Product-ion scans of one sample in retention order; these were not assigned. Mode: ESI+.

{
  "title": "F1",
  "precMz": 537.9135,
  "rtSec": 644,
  "peak_list": [[129.988, 47], [150.125, 41], [158.968, 44], [162.940, 36], [197.976, 42], [198.957, 40], [200.956, 100], [226.957, 36], [253.109, 39], [254.287, 42], [257.274, 33], [265.966, 47], [282.321, 34], [298.921, 37], [318.088, 46], [320.870, 38], [332.884, 41], [336.923, 33], [367.189, 34], [470.323, 40], [481.367, 44], [535.332, 37]]
}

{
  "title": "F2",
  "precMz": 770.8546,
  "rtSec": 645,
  "peak_list": [[90.977, 13], [149.027, 10], [150.132, 10], [158.966, 18], [184.072, 21], [221.062, 12], [226.953, 100], [294.939, 21], [298.924, 10], [362.927, 87], [414.180, 9], [430.920, 51], [431.085, 10], [431.912, 14], [458.797, 10], [498.899, 19], [540.818, 10], [555.420, 14], [647.513, 13], [703.635, 15], [710.527, 10], [767.586, 10]]
}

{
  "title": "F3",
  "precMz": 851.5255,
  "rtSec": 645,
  "peak_list": [[156.988, 15], [158.966, 55], [184.073, 15], [218.922, 17], [226.953, 100], [227.962, 23], [265.962, 26], [271.984, 16], [378.925, 18], [443.931, 26], [458.874, 17], [495.565, 16], [534.849, 17], [606.804, 16], [647.557, 36], [648.567, 20], [689.492, 15], [716.737, 14], [781.558, 21], [782.746, 17], [783.565, 16], [849.091, 17]]
}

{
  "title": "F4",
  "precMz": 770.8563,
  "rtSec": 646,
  "peak_list": [[108.085, 9], [158.966, 9], [164.012, 8], [226.954, 100], [227.959, 7], [228.967, 8], [294.948, 10], [301.127, 11], [302.080, 11], [336.923, 8], [362.930, 53], [363.939, 7], [430.917, 37], [431.922, 18], [494.559, 7], [498.907, 7], [558.774, 8], [570.887, 8], [634.523, 8], [705.475, 9], [767.553, 7], [768.463, 7]]
}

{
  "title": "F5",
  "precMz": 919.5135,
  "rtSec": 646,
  "peak_list": [[80.922, 10], [90.979, 9], [147.005, 8], [158.966, 9], [226.953, 100], [265.957, 19], [270.973, 9], [294.938, 24], [307.103, 9], [379.925, 8], [445.820, 11], [496.583, 10], [602.859, 8], [647.569, 12], [648.566, 12], [651.881, 8], [749.394, 9], [757.014, 10], [761.793, 12], [780.545, 12], [783.275, 9], [847.485, 8]]
}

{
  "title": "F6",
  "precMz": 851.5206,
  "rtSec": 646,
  "peak_list": [[158.966, 20], [220.222, 8], [226.954, 100], [227.932, 10], [227.957, 17], [270.980, 7], [316.192, 11], [404.929, 12], [443.920, 10], [515.878, 8], [583.882, 8], [641.299, 7], [647.566, 24], [649.343, 8], [719.854, 8], [738.803, 9], [744.526, 7], [749.307, 8], [760.821, 7], [768.319, 10], [780.620, 9], [833.172, 8]]
}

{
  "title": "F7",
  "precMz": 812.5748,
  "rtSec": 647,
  "peak_list": [[150.127, 100], [151.133, 41], [158.965, 25], [184.073, 59], [200.950, 31], [208.004, 27], [226.955, 65], [255.083, 23], [265.966, 70], [268.979, 21], [270.987, 39], [325.158, 21], [336.928, 24], [362.921, 21], [401.939, 22], [402.951, 20], [404.920, 43], [406.932, 21], [431.035, 25], [452.954, 20], [460.136, 20], [514.889, 20]]
}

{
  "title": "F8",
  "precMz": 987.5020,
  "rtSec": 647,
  "peak_list": [[158.963, 15], [226.954, 100], [294.939, 10], [328.000, 9], [362.234, 11], [362.930, 31], [363.934, 10], [404.917, 11], [447.932, 10], [494.568, 12], [521.281, 12], [621.809, 12], [647.559, 14], [649.546, 11], [698.757, 12], [722.503, 10], [742.762, 11], [780.564, 20], [796.784, 10], [828.440, 9], [884.805, 12], [983.662, 12]]
}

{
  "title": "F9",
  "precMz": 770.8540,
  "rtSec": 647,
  "peak_list": [[108.081, 11], [139.033, 11], [158.966, 16], [184.077, 37], [200.948, 12], [200.972, 11], [216.924, 11], [226.953, 68], [227.947, 19], [257.939, 13], [298.030, 15], [362.929, 100], [363.924, 21], [364.988, 16], [383.888, 11], [430.918, 43], [431.922, 11], [486.920, 11], [492.844, 11], [506.287, 19], [519.007, 11], [759.080, 13]]
}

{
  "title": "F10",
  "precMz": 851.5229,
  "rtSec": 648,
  "peak_list": [[146.979, 17], [158.966, 64], [174.939, 21], [176.979, 19], [180.914, 17], [189.141, 16], [226.953, 100], [227.950, 26], [229.090, 21], [378.922, 24], [430.918, 21], [442.950, 17], [443.965, 25], [446.908, 29], [582.871, 22], [609.856, 18], [647.563, 36], [660.840, 21], [697.900, 17], [737.256, 19], [780.554, 24], [781.560, 18]]
}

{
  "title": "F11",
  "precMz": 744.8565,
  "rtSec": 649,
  "peak_list": [[136.117, 31], [158.965, 30], [175.039, 31], [200.954, 69], [226.955, 100], [228.961, 33], [233.117, 32], [265.963, 45], [270.979, 73], [336.931, 79], [366.903, 31], [404.912, 65], [405.918, 29], [430.907, 31], [456.842, 33], [469.916, 30], [472.906, 73], [474.931, 45], [597.481, 31], [624.805, 30], [647.544, 31], [742.565, 31]]
}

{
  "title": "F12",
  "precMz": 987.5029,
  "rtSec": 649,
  "peak_list": [[158.967, 7], [200.955, 12], [226.952, 100], [227.959, 10], [242.930, 7], [265.973, 7], [294.938, 8], [359.118, 7], [362.930, 24], [381.307, 7], [431.908, 8], [494.578, 9], [497.410, 6], [498.909, 8], [515.897, 9], [534.841, 7], [537.943, 9], [566.890, 7], [647.356, 7], [647.562, 11], [648.568, 8], [780.553, 14]]
}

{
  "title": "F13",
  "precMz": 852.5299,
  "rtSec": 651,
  "peak_list": [[106.948, 12], [158.965, 82], [184.070, 13], [197.928, 14], [200.950, 14], [226.953, 100], [227.088, 15], [227.955, 12], [254.127, 13], [265.965, 11], [378.900, 13], [447.915, 12], [455.227, 13], [513.982, 11], [515.906, 13], [647.557, 27], [651.586, 12], [661.541, 12], [668.001, 16], [672.793, 13], [780.558, 20], [782.556, 15]]
}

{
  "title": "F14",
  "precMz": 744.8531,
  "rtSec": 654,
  "peak_list": [[129.986, 14], [158.962, 27], [175.033, 15], [184.076, 33], [200.952, 100], [226.954, 40], [263.236, 14], [265.959, 29], [266.063, 15], [336.930, 62], [404.914, 34], [430.922, 16], [470.992, 16], [472.901, 27], [495.601, 18], [505.879, 13], [564.812, 15], [604.840, 14], [606.804, 15], [681.868, 22], [705.475, 15], [728.770, 15]]
}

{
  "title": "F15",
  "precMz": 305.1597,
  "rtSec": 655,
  "peak_list": [[91.065, 40], [212.240, 100], [213.049, 10], [213.223, 20], [213.243, 46], [219.072, 4], [285.194, 32], [289.164, 33]]
}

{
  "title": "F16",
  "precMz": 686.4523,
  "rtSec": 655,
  "peak_list": [[226.953, 94], [265.962, 51], [266.969, 40], [282.948, 43], [313.205, 46], [316.206, 47], [362.915, 54], [368.900, 45], [378.905, 49], [420.853, 46], [420.884, 39], [445.971, 43], [494.576, 39], [502.876, 81], [569.813, 44], [571.877, 53], [597.812, 61], [602.844, 39], [683.448, 39], [683.553, 63], [684.599, 41], [686.456, 100]]
}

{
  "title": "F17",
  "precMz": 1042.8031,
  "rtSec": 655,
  "peak_list": [[226.950, 100], [281.950, 32], [299.034, 28], [326.898, 25], [430.910, 40], [430.926, 25], [430.933, 29], [446.905, 26], [498.906, 51], [513.973, 29], [566.894, 28], [618.949, 28], [634.885, 42], [647.566, 42], [686.436, 25], [697.768, 30], [725.566, 32], [813.749, 29], [820.719, 25], [838.830, 26], [878.801, 27], [921.116, 25]]
}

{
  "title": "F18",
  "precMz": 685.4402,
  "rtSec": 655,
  "peak_list": [[158.964, 58], [216.927, 47], [226.952, 29], [227.959, 31], [230.921, 29], [243.951, 29], [278.957, 31], [298.934, 26], [346.880, 24], [357.164, 37], [366.895, 24], [402.957, 27], [416.886, 30], [425.166, 26], [429.368, 29], [484.924, 24], [494.573, 25], [498.902, 25], [501.404, 24], [631.804, 28], [645.307, 30], [685.438, 100]]
}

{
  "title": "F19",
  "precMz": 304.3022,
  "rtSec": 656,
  "peak_list": [[91.057, 100], [129.983, 96], [136.108, 48], [212.235, 91], [260.133, 91], [261.119, 76], [304.305, 69]]
}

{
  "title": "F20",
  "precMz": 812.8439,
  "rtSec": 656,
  "peak_list": [[129.988, 15], [143.120, 18], [150.129, 100], [151.129, 12], [184.079, 41], [185.933, 16], [207.998, 21], [209.831, 14], [226.954, 37], [265.963, 34], [266.963, 16], [336.928, 24], [369.871, 14], [406.950, 14], [407.954, 13], [432.951, 13], [468.245, 15], [472.902, 20], [474.955, 13], [496.576, 19], [540.905, 33], [709.101, 16]]
}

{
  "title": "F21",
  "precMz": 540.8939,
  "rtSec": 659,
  "peak_list": [[90.974, 13], [130.991, 15], [136.010, 12], [158.964, 50], [160.967, 12], [200.953, 100], [202.955, 12], [209.082, 14], [237.118, 16], [254.286, 17], [264.270, 84], [265.269, 12], [265.963, 19], [267.099, 15], [270.984, 24], [282.284, 19], [283.282, 14], [336.935, 12], [420.863, 12], [493.555, 13], [537.615, 13], [539.319, 20]]
}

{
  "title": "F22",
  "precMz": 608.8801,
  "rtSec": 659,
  "peak_list": [[129.989, 13], [135.003, 14], [151.126, 11], [158.966, 13], [174.110, 12], [200.954, 100], [202.963, 13], [202.991, 10], [210.954, 14], [219.924, 12], [226.954, 23], [238.155, 12], [265.964, 12], [267.261, 13], [268.947, 12], [292.977, 11], [312.930, 12], [336.927, 16], [337.032, 10], [403.172, 10], [405.935, 12], [606.878, 14]]
}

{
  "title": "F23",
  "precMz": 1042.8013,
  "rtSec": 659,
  "peak_list": [[158.979, 31], [226.954, 100], [228.961, 28], [240.958, 29], [265.962, 26], [352.908, 27], [354.896, 39], [430.920, 46], [498.917, 30], [531.876, 37], [560.503, 29], [633.506, 32], [634.880, 82], [639.023, 30], [689.894, 38], [702.819, 26], [702.871, 91], [703.869, 31], [799.314, 26], [882.687, 29], [882.734, 28], [906.836, 40]]
}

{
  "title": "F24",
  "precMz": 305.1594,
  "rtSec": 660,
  "peak_list": [[91.051, 40], [212.235, 62], [228.037, 25], [248.163, 27], [261.122, 20], [275.739, 12], [276.169, 27], [284.019, 31], [290.183, 47], [303.129, 24], [305.158, 100]]
}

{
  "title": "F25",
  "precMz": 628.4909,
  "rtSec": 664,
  "peak_list": [[90.974, 27], [123.045, 26], [150.134, 24], [175.943, 27], [180.133, 25], [200.946, 27], [216.921, 24], [226.951, 79], [227.960, 25], [251.125, 32], [273.128, 28], [308.930, 27], [336.948, 34], [364.217, 30], [373.198, 35], [404.921, 29], [420.906, 34], [560.508, 100], [561.503, 23], [561.596, 33], [626.443, 27], [626.619, 24]]
}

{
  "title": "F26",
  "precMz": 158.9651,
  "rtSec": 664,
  "peak_list": [[105.056, 49], [115.050, 49], [118.065, 48], [119.055, 47], [119.073, 54], [145.076, 100], [146.083, 66]]
}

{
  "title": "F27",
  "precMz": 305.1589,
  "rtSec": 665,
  "peak_list": [[57.968, 5], [91.056, 36], [134.091, 47], [212.232, 93], [303.147, 35], [305.160, 100]]
}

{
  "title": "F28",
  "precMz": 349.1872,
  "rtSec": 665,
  "peak_list": [[164.905, 28], [165.000, 12], [218.042, 20], [224.001, 31], [228.792, 11], [230.067, 36], [240.057, 38], [281.032, 35], [290.868, 33], [336.167, 24], [347.222, 50], [347.255, 37], [349.190, 100]]
}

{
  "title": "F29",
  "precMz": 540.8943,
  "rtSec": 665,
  "peak_list": [[129.990, 11], [132.987, 10], [135.004, 16], [158.960, 10], [161.096, 10], [197.981, 11], [200.954, 100], [202.955, 13], [202.991, 14], [226.950, 9], [246.908, 13], [254.279, 11], [264.268, 48], [268.970, 10], [270.979, 10], [273.187, 10], [282.281, 14], [282.311, 25], [336.924, 12], [374.952, 11], [405.301, 14], [492.553, 19]]
}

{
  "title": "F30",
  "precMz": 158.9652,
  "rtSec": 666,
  "peak_list": [[118.069, 37], [131.064, 26], [145.069, 37], [146.083, 100]]
}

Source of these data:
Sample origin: Homo sapiens
Mass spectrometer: maXis
Preparation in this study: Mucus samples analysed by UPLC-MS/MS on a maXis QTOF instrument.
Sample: material: lung mucus (sputum)
Study: CF sinusitis samples
